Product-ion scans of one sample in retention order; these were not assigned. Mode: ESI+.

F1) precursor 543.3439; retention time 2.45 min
```text
[104.107,10]
[184.073,15]
[185.076,4]
[341.307,9]
[342.304,5]
[427.278,6]
[471.308,39]
[506.292,4]
[506.360,14]
[507.362,22]
[525.373,100]
[530.214,6]
[530.380,71]
[543.339,6]
```

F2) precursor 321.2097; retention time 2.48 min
```text
[256.264,54]
[321.210,100]
```

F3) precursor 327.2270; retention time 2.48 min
```text
[256.264,30]
[321.210,100]
[327.228,49]
```

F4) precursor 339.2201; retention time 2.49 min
```text
[256.264,15]
[274.977,3]
[283.166,4]
[321.177,3]
[321.210,79]
[327.228,65]
[327.263,3]
[327.307,5]
[327.340,3]
[339.221,100]
```

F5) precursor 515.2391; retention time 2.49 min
```text
[148.888,4]
[232.982,19]
[250.993,12]
[269.005,5]
[321.212,87]
[327.234,3]
[339.222,82]
[353.239,5]
[381.234,3]
[381.268,10]
[515.241,100]
```

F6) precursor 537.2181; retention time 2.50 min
```text
[148.889,5]
[232.985,7]
[250.993,14]
[269.004,20]
[321.212,35]
[339.222,38]
[381.274,4]
[515.241,100]
[537.225,9]
```

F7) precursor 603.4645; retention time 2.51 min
```text
[184.073,3]
[321.212,79]
[339.221,49]
[371.231,8]
[478.235,3]
[487.281,47]
[508.363,4]
[525.376,5]
[526.380,41]
[542.234,4]
[546.356,100]
[567.450,15]
[584.199,4]
[584.282,5]
[584.473,71]
[603.470,76]
```

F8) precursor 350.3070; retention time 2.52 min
```text
[57.074,2]
[127.084,9]
[151.144,3]
[170.119,3]
[333.286,5]
[350.305,100]
```

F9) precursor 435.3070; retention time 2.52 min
```text
[145.098,7]
[149.025,2]
[149.075,24]
[177.179,4]
[184.072,4]
[203.177,5]
[333.279,11]
[350.281,3]
[350.308,52]
[358.274,4]
[375.229,3]
[435.304,100]
```

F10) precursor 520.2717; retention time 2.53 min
```text
[310.313,7]
[341.305,100]
[421.270,7]
[443.252,15]
[459.223,8]
[461.267,60]
[464.313,19]
[464.340,3]
[477.228,9]
[479.201,14]
[482.327,67]
[504.307,71]
[520.274,26]
```

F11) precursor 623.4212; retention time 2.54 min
```text
[59.063,9]
[184.073,1]
[327.203,1]
[341.305,3]
[358.274,1]
[371.226,1]
[435.305,27]
[461.262,3]
[464.318,1]
[477.226,2]
[479.198,2]
[482.326,6]
[504.308,4]
[520.274,2]
[523.423,4]
[540.382,3]
[540.448,11]
[547.359,10]
[563.266,1]
[565.259,3]
[565.369,10]
[623.422,100]
```

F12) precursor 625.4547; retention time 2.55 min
```text
[435.305,26]
[437.309,3]
[547.355,11]
[565.257,5]
[565.372,7]
[623.343,3]
[623.420,100]
```

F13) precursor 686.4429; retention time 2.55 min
```text
[184.073,27]
[371.226,4]
[435.305,20]
[436.304,3]
[437.306,10]
[504.313,3]
[540.455,3]
[547.356,13]
[547.384,3]
[549.366,7]
[563.268,3]
[565.261,9]
[565.366,12]
[623.362,6]
[623.424,86]
[625.212,3]
[625.314,21]
[625.442,100]
[626.449,6]
[628.185,4]
[686.443,74]
```

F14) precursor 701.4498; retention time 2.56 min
```text
[184.073,25]
[371.226,21]
[435.302,8]
[437.310,5]
[482.320,4]
[547.355,5]
[565.248,3]
[623.372,3]
[623.421,48]
[625.314,7]
[625.442,61]
[626.449,6]
[660.294,12]
[686.202,4]
[686.315,6]
[686.444,95]
[701.442,100]
```

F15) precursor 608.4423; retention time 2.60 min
```text
[184.071,10]
[195.035,23]
[268.948,3]
[310.996,8]
[329.007,16]
[371.054,100]
[371.226,7]
[435.304,46]
[467.333,4]
[467.368,3]
[547.358,35]
[548.302,5]
[550.388,54]
[565.082,7]
[565.255,13]
[565.365,24]
[608.435,10]
```

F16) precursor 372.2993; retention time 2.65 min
```text
[59.062,2]
[175.148,4]
[195.036,7]
[196.039,4]
[212.200,4]
[228.198,4]
[268.302,13]
[283.248,3]
[289.953,3]
[301.288,10]
[309.315,4]
[319.299,25]
[326.290,8]
[336.295,3]
[336.327,35]
[337.312,7]
[354.271,7]
[354.303,3]
[354.338,54]
[355.268,6]
[355.323,8]
[372.294,100]
```

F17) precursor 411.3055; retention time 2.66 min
```text
[217.017,100]
[268.298,7]
[326.288,4]
[334.273,3]
[336.324,7]
[354.337,15]
[372.062,4]
[372.294,46]
[411.303,15]
```

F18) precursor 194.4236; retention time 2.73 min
```text
[88.937,15]
[114.952,6]
[116.967,100]
[152.988,3]
```

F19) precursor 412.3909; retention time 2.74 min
```text
[59.063,100]
[173.137,4]
[195.039,5]
[195.122,17]
[217.013,9]
[218.020,8]
[247.242,4]
[265.253,11]
[282.279,68]
[285.279,5]
[311.281,3]
[329.290,7]
[347.226,37]
[347.254,4]
[347.295,8]
[348.226,9]
[365.224,3]
[391.343,61]
[408.280,4]
[408.369,11]
[412.388,56]
```

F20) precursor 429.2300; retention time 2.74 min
```text
[195.033,30]
[195.120,10]
[217.018,29]
[218.020,18]
[282.278,43]
[282.300,9]
[295.193,20]
[311.009,6]
[313.203,5]
[313.214,7]
[347.228,38]
[348.225,8]
[365.236,10]
[369.231,11]
[371.053,29]
[391.341,66]
[408.358,14]
[408.380,9]
[411.250,5]
[412.303,17]
[412.349,7]
[412.389,100]
```

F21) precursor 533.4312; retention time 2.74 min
```text
[59.064,2]
[178.089,2]
[195.034,7]
[217.016,3]
[265.255,2]
[282.282,7]
[295.197,4]
[311.008,2]
[313.207,10]
[331.218,6]
[347.228,9]
[371.056,9]
[391.340,12]
[408.361,3]
[412.387,17]
[429.245,19]
[429.283,2]
[429.301,2]
[429.310,2]
[429.382,3]
[441.986,1]
[533.432,100]
```

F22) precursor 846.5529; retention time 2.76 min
```text
[184.072,29]
[195.035,5]
[196.039,3]
[329.007,2]
[371.056,8]
[372.057,17]
[411.308,2]
[478.329,2]
[508.382,7]
[520.379,4]
[533.432,4]
[538.386,30]
[541.254,4]
[548.371,3]
[548.392,2]
[566.382,34]
[566.489,2]
[652.134,2]
[652.157,2]
[810.530,7]
[828.527,3]
[846.551,100]
```

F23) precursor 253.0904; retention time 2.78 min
```text
[59.063,38]
[116.968,33]
[195.036,100]
[253.089,9]
```

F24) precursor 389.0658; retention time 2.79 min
```text
[116.968,11]
[195.036,100]
[339.291,5]
[371.055,18]
[389.066,5]
```

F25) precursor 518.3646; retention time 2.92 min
```text
[159.064,25]
[381.300,26]
[427.257,8]
[441.326,8]
[445.268,71]
[446.034,5]
[475.284,4]
[488.313,100]
[501.345,3]
[518.370,13]
```

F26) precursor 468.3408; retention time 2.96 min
```text
[294.315,33]
[312.327,15]
[392.292,4]
[448.318,14]
[450.334,4]
[466.330,100]
[468.341,23]
```

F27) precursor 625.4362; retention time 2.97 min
```text
[59.062,12]
[195.036,8]
[237.084,20]
[283.174,6]
[294.315,20]
[296.320,10]
[312.329,13]
[314.333,6]
[327.328,4]
[425.304,13]
[431.102,9]
[437.320,36]
[448.319,20]
[450.332,25]
[451.368,4]
[466.332,100]
[468.339,94]
[468.401,13]
[549.374,12]
[567.378,7]
[567.405,4]
[625.438,97]
```

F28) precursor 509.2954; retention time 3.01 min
```text
[59.063,4]
[184.070,8]
[195.035,4]
[272.979,4]
[290.984,6]
[290.997,6]
[343.028,6]
[364.882,3]
[364.901,6]
[380.894,6]
[390.971,7]
[406.948,4]
[407.204,4]
[408.982,8]
[448.993,100]
[449.213,4]
[466.998,5]
[473.402,9]
[473.449,8]
[491.301,6]
[492.303,4]
[509.301,81]
```

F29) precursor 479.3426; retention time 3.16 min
```text
[59.064,35]
[195.036,35]
[309.210,50]
[314.986,26]
[327.224,100]
[333.002,9]
[358.958,7]
[369.263,9]
[383.249,32]
[396.226,22]
[396.989,38]
[419.224,67]
[419.245,4]
[443.207,13]
[443.270,19]
[444.350,8]
```

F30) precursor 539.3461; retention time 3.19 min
```text
[195.035,26]
[309.210,7]
[327.221,9]
[327.299,3]
[341.238,6]
[367.283,100]
[383.250,3]
[405.226,16]
[446.241,10]
[539.348,47]
```

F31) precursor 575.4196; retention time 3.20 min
```text
[59.063,9]
[195.035,21]
[232.984,7]
[250.993,13]
[269.006,7]
[341.239,7]
[367.282,73]
[387.304,13]
[405.234,12]
[446.251,8]
[446.318,4]
[499.346,3]
[499.367,3]
[516.310,4]
[517.254,100]
[517.371,4]
[539.185,4]
[539.237,31]
[539.350,71]
[539.407,5]
[539.486,4]
[575.421,61]
```

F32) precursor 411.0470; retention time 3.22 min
```text
[217.017,100]
[327.291,7]
[351.308,25]
[411.047,16]
```

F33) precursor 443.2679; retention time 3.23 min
```text
[217.017,78]
[309.211,56]
[323.225,19]
[327.221,58]
[327.288,3]
[341.236,22]
[345.230,6]
[351.307,8]
[383.247,23]
[411.048,17]
[443.268,100]
```

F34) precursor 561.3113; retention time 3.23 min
```text
[217.018,73]
[309.210,39]
[323.227,14]
[327.221,99]
[341.237,34]
[345.231,9]
[351.310,4]
[359.246,3]
[367.277,4]
[369.265,5]
[383.248,17]
[383.279,7]
[411.049,6]
[443.269,100]
[443.334,4]
[519.293,4]
[561.314,15]
```

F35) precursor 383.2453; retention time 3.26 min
```text
[323.225,60]
[329.293,10]
[341.237,100]
[347.303,4]
[355.254,4]
[359.247,11]
[364.259,6]
[383.250,9]
```

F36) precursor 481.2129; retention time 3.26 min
```text
[323.227,42]
[327.221,6]
[329.294,5]
[341.237,100]
[355.253,5]
[359.253,7]
[381.271,3]
[383.254,6]
[383.281,7]
[383.322,27]
[383.360,3]
[481.215,38]
```

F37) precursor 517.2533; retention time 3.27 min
```text
[148.889,5]
[195.035,4]
[232.983,20]
[250.993,23]
[269.003,17]
[323.226,27]
[327.222,7]
[341.236,57]
[381.272,4]
[383.263,6]
[383.298,6]
[383.324,27]
[387.309,5]
[439.214,4]
[464.401,5]
[481.181,4]
[481.220,60]
[481.321,8]
[481.344,4]
[481.361,9]
[499.226,28]
[517.255,100]
```

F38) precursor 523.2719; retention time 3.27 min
```text
[195.034,5]
[217.016,12]
[232.978,4]
[239.000,23]
[250.992,14]
[269.003,29]
[287.017,5]
[329.234,4]
[341.233,20]
[355.252,7]
[383.285,7]
[383.312,5]
[481.223,26]
[481.267,4]
[481.344,10]
[481.413,8]
[482.220,10]
[499.230,11]
[500.230,7]
[517.254,100]
[517.318,11]
[517.371,10]
```

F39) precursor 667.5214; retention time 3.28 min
```text
[195.038,5]
[217.016,11]
[239.001,31]
[269.005,16]
[309.207,8]
[327.222,12]
[341.234,17]
[383.254,14]
[383.296,7]
[383.316,8]
[481.238,13]
[482.225,11]
[499.241,13]
[500.233,11]
[517.253,94]
[517.351,7]
[523.211,10]
[523.278,37]
[523.360,23]
[523.418,6]
[607.502,18]
[667.518,100]
```

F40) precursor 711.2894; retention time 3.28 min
```text
[238.998,6]
[269.004,7]
[324.909,5]
[327.216,6]
[341.234,6]
[342.917,7]
[360.928,3]
[426.983,4]
[427.011,52]
[445.024,73]
[481.213,4]
[481.233,3]
[482.213,6]
[499.219,4]
[500.230,3]
[517.248,20]
[517.401,4]
[523.269,7]
[577.298,3]
[667.467,4]
[667.518,53]
[711.284,100]
```

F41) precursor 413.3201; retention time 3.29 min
```text
[131.067,3]
[148.888,6]
[149.074,18]
[219.022,6]
[219.113,3]
[232.980,8]
[250.994,16]
[265.258,5]
[269.003,11]
[279.199,3]
[293.002,13]
[294.283,14]
[297.209,12]
[311.014,20]
[329.019,2]
[336.292,28]
[353.020,4]
[353.066,4]
[353.235,25]
[371.245,6]
[395.311,2]
[413.321,100]
```

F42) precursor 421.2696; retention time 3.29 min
```text
[149.075,3]
[169.025,20]
[217.019,6]
[250.993,11]
[256.970,4]
[269.003,28]
[275.010,3]
[293.009,8]
[294.283,3]
[297.212,15]
[301.152,5]
[311.015,29]
[329.030,4]
[335.226,7]
[336.293,25]
[338.962,4]
[353.242,32]
[371.252,11]
[413.262,71]
[413.320,100]
[413.372,4]
[421.274,10]
```

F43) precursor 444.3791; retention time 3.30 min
```text
[59.062,79]
[169.024,24]
[294.284,10]
[297.211,9]
[309.212,9]
[310.209,13]
[311.017,16]
[327.225,10]
[328.226,28]
[336.296,20]
[353.236,26]
[357.200,11]
[371.254,8]
[384.246,8]
[413.255,58]
[413.320,100]
[420.980,14]
[421.230,9]
[421.248,10]
[421.280,33]
[421.332,14]
[444.382,45]
```

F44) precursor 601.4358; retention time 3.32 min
```text
[59.062,10]
[195.035,10]
[310.997,3]
[329.007,7]
[336.291,4]
[371.055,47]
[413.319,28]
[525.372,14]
[543.386,12]
[565.085,4]
[565.366,73]
[601.436,100]
```

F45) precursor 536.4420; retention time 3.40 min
```text
[316.301,13]
[339.293,5]
[381.291,4]
[381.306,4]
[398.342,57]
[416.228,7]
[416.274,6]
[416.354,100]
[459.139,4]
[460.378,11]
[478.389,20]
[536.441,20]
```

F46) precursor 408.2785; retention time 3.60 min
```text
[59.062,2]
[149.023,6]
[195.123,5]
[214.155,2]
[265.124,3]
[346.242,5]
[348.259,20]
[364.250,5]
[366.269,55]
[391.277,2]
[391.350,3]
[408.282,100]
```

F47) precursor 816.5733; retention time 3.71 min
```text
[184.073,21]
[788.546,6]
[796.554,10]
[798.567,16]
[814.561,50]
[816.577,100]
```

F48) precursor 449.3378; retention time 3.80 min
```text
[59.063,85]
[195.036,11]
[255.003,21]
[262.834,3]
[330.932,3]
[346.928,3]
[372.980,7]
[388.975,8]
[408.278,3]
[431.020,11]
[449.342,100]
```

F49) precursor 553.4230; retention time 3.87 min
```text
[59.063,13]
[301.291,17]
[319.300,59]
[336.327,100]
[553.422,57]
```

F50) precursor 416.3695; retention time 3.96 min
```text
[59.063,1]
[129.054,1]
[132.101,5]
[184.073,8]
[217.017,2]
[311.297,21]
[314.986,4]
[333.155,3]
[357.169,1]
[381.336,22]
[399.286,1]
[399.347,28]
[416.373,100]
```

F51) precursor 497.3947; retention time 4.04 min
```text
[59.062,34]
[166.088,7]
[184.075,5]
[193.123,4]
[203.112,7]
[204.112,4]
[217.017,4]
[283.173,7]
[315.317,6]
[333.320,7]
[351.336,7]
[360.023,5]
[423.327,9]
[428.358,12]
[439.336,29]
[445.388,87]
[446.367,6]
[456.375,13]
[463.316,100]
[463.400,47]
[463.432,10]
[497.395,34]
```

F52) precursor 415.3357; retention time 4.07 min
```text
[149.073,4]
[250.997,3]
[269.004,9]
[301.141,7]
[311.015,7]
[324.327,23]
[338.307,5]
[369.385,31]
[413.233,5]
[413.267,100]
```

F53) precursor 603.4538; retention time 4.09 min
```text
[59.062,8]
[338.308,4]
[370.357,7]
[373.061,3]
[415.335,33]
[437.316,3]
[488.406,4]
[488.417,4]
[506.426,10]
[509.307,7]
[527.394,12]
[545.401,13]
[567.383,100]
[603.452,48]
```

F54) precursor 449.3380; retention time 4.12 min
```text
[59.063,91]
[149.023,100]
[167.032,13]
[195.034,8]
[197.040,5]
[255.002,10]
[279.160,19]
[304.874,4]
[311.302,3]
[312.298,17]
[346.934,7]
[373.059,4]
[374.346,4]
[391.220,3]
[391.242,4]
[391.285,68]
[431.016,5]
[449.334,94]
```

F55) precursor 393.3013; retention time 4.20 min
```text
[149.023,26]
[150.026,11]
[151.028,6]
[167.033,3]
[184.854,3]
[195.035,39]
[241.179,4]
[259.192,10]
[268.952,5]
[269.001,3]
[295.003,2]
[310.997,8]
[326.337,3]
[329.009,14]
[353.041,4]
[371.054,69]
[371.215,3]
[371.247,2]
[371.318,27]
[371.390,3]
[393.299,100]
```

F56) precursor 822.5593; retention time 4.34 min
```text
[184.073,18]
[588.443,6]
[606.451,65]
[681.507,2]
[804.557,31]
[822.560,100]
```

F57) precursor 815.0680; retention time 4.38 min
```text
[184.073,13]
[427.014,14]
[445.024,18]
[603.030,57]
[621.043,51]
[639.499,4]
[772.545,3]
[780.557,31]
[788.546,14]
[797.063,35]
[798.564,100]
[815.074,30]
```

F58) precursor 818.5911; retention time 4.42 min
```text
[184.073,15]
[635.467,1]
[678.476,1]
[718.502,1]
[756.557,8]
[759.459,1]
[774.565,13]
[800.583,10]
[816.005,1]
[818.594,100]
```

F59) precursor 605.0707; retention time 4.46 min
```text
[217.018,100]
[411.048,88]
[429.046,12]
[587.055,19]
[605.067,24]
```

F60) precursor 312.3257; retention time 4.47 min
```text
[57.070,3]
[118.121,2]
[312.326,100]
```

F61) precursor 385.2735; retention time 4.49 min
```text
[340.352,3]
[344.354,6]
[360.325,100]
[367.338,12]
[385.275,39]
```

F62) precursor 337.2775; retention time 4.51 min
```text
[303.307,11]
[320.305,3]
[321.316,100]
[337.275,44]
```

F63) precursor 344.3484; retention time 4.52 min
```text
[279.094,2]
[303.304,5]
[321.316,53]
[327.001,3]
[327.080,3]
[337.275,37]
[338.346,2]
[344.351,100]
```

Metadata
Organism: Rattus norvegicus
Preparation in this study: Lipid extraction from supraspinatus muscle.
Time: 30 days after surgery
Material: supraspinatus muscle
Setting: right shoulder
Health: rotator cuff tear
Dataset: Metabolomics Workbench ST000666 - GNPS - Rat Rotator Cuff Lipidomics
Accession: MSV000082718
